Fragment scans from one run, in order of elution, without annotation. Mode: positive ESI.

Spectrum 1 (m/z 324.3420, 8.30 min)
abundant [>30%]: m/z 284.290	284.306	85.106	285.099	109.103	95.083
less abundant [5-30%]: m/z 71.084	268.978	267.270	276.112	296.214	182.160	208.148	253.214

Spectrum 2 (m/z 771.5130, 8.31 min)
abundant [>30%]: m/z 184.074

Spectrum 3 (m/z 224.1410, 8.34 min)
abundant [>30%]: m/z 165.056	93.070
less abundant [5-30%]: m/z 121.065	166.059	79.054	58.065
low abundance [<5%]: m/z 101.949	119.048	60.080	94.075

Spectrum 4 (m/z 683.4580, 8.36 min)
abundant [>30%]: m/z 669.506

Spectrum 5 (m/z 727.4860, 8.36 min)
abundant [>30%]: m/z 177.105	133.085

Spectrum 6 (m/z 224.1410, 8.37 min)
abundant [>30%]: m/z 165.055	93.070	121.065
less abundant [5-30%]: m/z 166.057	79.055	101.950
low abundance [<5%]: m/z 94.076	60.079	100.115	122.068

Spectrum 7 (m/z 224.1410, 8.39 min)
abundant [>30%]: m/z 165.055	93.070
less abundant [5-30%]: m/z 121.065	166.058	79.054	100.111	58.065	94.073
low abundance [<5%]: m/z 119.051	91.054	101.949

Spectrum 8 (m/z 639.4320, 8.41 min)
abundant [>30%]: m/z 624.509	184.072	133.085	561.250	117.090	625.444	365.224

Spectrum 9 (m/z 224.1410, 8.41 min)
abundant [>30%]: m/z 165.054	93.070
less abundant [5-30%]: m/z 121.065	166.059	79.056
low abundance [<5%]: m/z 58.064	119.049	60.082	91.053

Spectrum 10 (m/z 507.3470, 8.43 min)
abundant [>30%]: m/z 426.141	195.006	371.164	313.269	424.141	415.225	469.331	176.993
less abundant [5-30%]: m/z 427.143	425.156	385.113	489.256	444.158	428.142

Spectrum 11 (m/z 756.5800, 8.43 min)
abundant [>30%]: m/z 184.074
less abundant [5-30%]: m/z 185.077

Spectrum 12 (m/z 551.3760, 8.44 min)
abundant [>30%]: m/z 509.332	510.326	511.334
less abundant [5-30%]: m/z 371.166	513.345	177.116	283.176	535.452	133.086	357.145	197.116

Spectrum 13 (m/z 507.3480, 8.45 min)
abundant [>30%]: m/z 195.004	426.141	424.145	371.161	176.993	415.221	489.256	425.150	469.332
less abundant [5-30%]: m/z 313.273	428.130	427.147	385.109	383.116

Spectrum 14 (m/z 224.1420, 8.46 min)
abundant [>30%]: m/z 165.055	93.071	121.065
less abundant [5-30%]: m/z 166.059	79.055	122.069	60.080
low abundance [<5%]: m/z 100.112	101.953	58.066	119.051	147.038	98.961

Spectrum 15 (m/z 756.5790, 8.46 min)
abundant [>30%]: m/z 184.074
less abundant [5-30%]: m/z 185.078
low abundance [<5%]: m/z 719.338

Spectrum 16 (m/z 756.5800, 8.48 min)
abundant [>30%]: m/z 184.074
less abundant [5-30%]: m/z 185.077
low abundance [<5%]: m/z 719.331

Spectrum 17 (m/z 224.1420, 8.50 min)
abundant [>30%]: m/z 165.055	93.070
less abundant [5-30%]: m/z 121.067	166.061	91.055	79.056
low abundance [<5%]: m/z 122.068	119.051	100.111

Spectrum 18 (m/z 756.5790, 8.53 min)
abundant [>30%]: m/z 184.074
less abundant [5-30%]: m/z 719.335	185.077

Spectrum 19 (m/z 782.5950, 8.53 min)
abundant [>30%]: m/z 184.074
less abundant [5-30%]: m/z 185.075

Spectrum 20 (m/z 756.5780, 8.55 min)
abundant [>30%]: m/z 184.074
less abundant [5-30%]: m/z 719.337	185.076
low abundance [<5%]: m/z 371.163

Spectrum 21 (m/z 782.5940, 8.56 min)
abundant [>30%]: m/z 184.074
less abundant [5-30%]: m/z 185.075

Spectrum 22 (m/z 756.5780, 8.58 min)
abundant [>30%]: m/z 184.073
less abundant [5-30%]: m/z 719.335
low abundance [<5%]: m/z 185.077	371.162

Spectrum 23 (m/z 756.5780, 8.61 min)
abundant [>30%]: m/z 184.074
less abundant [5-30%]: m/z 719.335	185.077

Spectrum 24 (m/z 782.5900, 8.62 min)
abundant [>30%]: m/z 184.074
less abundant [5-30%]: m/z 185.077

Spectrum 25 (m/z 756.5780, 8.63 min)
abundant [>30%]: m/z 184.074
less abundant [5-30%]: m/z 719.334	185.077

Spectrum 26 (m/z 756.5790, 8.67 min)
abundant [>30%]: m/z 184.074
less abundant [5-30%]: m/z 185.075
low abundance [<5%]: m/z 719.334

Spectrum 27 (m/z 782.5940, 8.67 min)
abundant [>30%]: m/z 184.074
less abundant [5-30%]: m/z 185.077

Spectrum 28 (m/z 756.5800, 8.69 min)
abundant [>30%]: m/z 184.074
less abundant [5-30%]: m/z 185.076

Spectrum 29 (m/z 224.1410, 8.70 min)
abundant [>30%]: m/z 165.055
less abundant [5-30%]: m/z 121.065	93.070	79.055	166.058
low abundance [<5%]: m/z 119.049	60.081	100.111	94.074

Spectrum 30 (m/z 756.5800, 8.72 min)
abundant [>30%]: m/z 184.074
less abundant [5-30%]: m/z 185.077

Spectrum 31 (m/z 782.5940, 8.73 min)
abundant [>30%]: m/z 184.074
less abundant [5-30%]: m/z 185.076

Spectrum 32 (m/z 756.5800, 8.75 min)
abundant [>30%]: m/z 184.074
less abundant [5-30%]: m/z 185.077
low abundance [<5%]: m/z 497.381

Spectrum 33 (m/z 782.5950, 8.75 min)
abundant [>30%]: m/z 184.074
less abundant [5-30%]: m/z 425.214	185.077

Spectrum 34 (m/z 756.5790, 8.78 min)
abundant [>30%]: m/z 184.074
less abundant [5-30%]: m/z 185.076
low abundance [<5%]: m/z 425.217

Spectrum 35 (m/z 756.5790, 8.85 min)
abundant [>30%]: m/z 184.074
less abundant [5-30%]: m/z 185.076
low abundance [<5%]: m/z 497.383

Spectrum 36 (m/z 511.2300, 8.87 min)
abundant [>30%]: m/z 339.291
less abundant [5-30%]: m/z 340.295	371.165	372.166	385.291	155.014	475.283	265.256	455.349	495.371	469.318	471.344	476.289	294.324

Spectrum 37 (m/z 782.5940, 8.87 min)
abundant [>30%]: m/z 184.074
less abundant [5-30%]: m/z 185.077

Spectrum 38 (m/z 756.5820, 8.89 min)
abundant [>30%]: m/z 184.074
low abundance [<5%]: m/z 185.076

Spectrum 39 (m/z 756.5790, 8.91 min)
abundant [>30%]: m/z 184.074
less abundant [5-30%]: m/z 185.078

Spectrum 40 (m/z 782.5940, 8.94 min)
abundant [>30%]: m/z 184.073
less abundant [5-30%]: m/z 185.076

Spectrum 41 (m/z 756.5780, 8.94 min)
abundant [>30%]: m/z 184.074
less abundant [5-30%]: m/z 185.077

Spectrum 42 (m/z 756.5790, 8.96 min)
abundant [>30%]: m/z 184.074
low abundance [<5%]: m/z 185.076

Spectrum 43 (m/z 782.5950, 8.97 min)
abundant [>30%]: m/z 184.074
less abundant [5-30%]: m/z 185.077

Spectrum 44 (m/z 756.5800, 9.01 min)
abundant [>30%]: m/z 184.074
less abundant [5-30%]: m/z 185.076

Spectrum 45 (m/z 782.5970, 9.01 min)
abundant [>30%]: m/z 184.074
low abundance [<5%]: m/z 185.078

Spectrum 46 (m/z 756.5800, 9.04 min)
abundant [>30%]: m/z 184.074
less abundant [5-30%]: m/z 185.078

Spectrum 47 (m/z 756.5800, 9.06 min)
abundant [>30%]: m/z 184.074
low abundance [<5%]: m/z 185.078

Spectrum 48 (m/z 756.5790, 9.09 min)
abundant [>30%]: m/z 184.074
less abundant [5-30%]: m/z 185.077

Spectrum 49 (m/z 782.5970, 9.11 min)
abundant [>30%]: m/z 184.075
less abundant [5-30%]: m/z 185.078

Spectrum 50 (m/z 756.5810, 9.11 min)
abundant [>30%]: m/z 184.074
low abundance [<5%]: m/z 185.077

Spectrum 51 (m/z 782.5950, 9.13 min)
abundant [>30%]: m/z 184.074
less abundant [5-30%]: m/z 185.077

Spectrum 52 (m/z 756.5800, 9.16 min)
abundant [>30%]: m/z 184.074
less abundant [5-30%]: m/z 185.079

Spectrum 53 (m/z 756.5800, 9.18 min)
abundant [>30%]: m/z 184.074
less abundant [5-30%]: m/z 185.077

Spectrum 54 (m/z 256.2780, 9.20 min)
abundant [>30%]: m/z 88.076	102.092	116.108	83.088
less abundant [5-30%]: m/z 97.103	95.091

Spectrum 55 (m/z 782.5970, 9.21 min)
abundant [>30%]: m/z 184.074
less abundant [5-30%]: m/z 185.076

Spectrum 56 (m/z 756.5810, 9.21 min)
abundant [>30%]: m/z 184.074
less abundant [5-30%]: m/z 185.077

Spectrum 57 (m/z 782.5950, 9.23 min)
abundant [>30%]: m/z 184.074
less abundant [5-30%]: m/z 185.077

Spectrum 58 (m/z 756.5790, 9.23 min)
abundant [>30%]: m/z 184.074
less abundant [5-30%]: m/z 185.077

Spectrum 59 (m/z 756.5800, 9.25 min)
abundant [>30%]: m/z 184.074
less abundant [5-30%]: m/z 185.077

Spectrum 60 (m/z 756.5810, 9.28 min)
abundant [>30%]: m/z 184.074
low abundance [<5%]: m/z 185.076

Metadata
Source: Camellia sinensis
Sample: material: green tea
Title: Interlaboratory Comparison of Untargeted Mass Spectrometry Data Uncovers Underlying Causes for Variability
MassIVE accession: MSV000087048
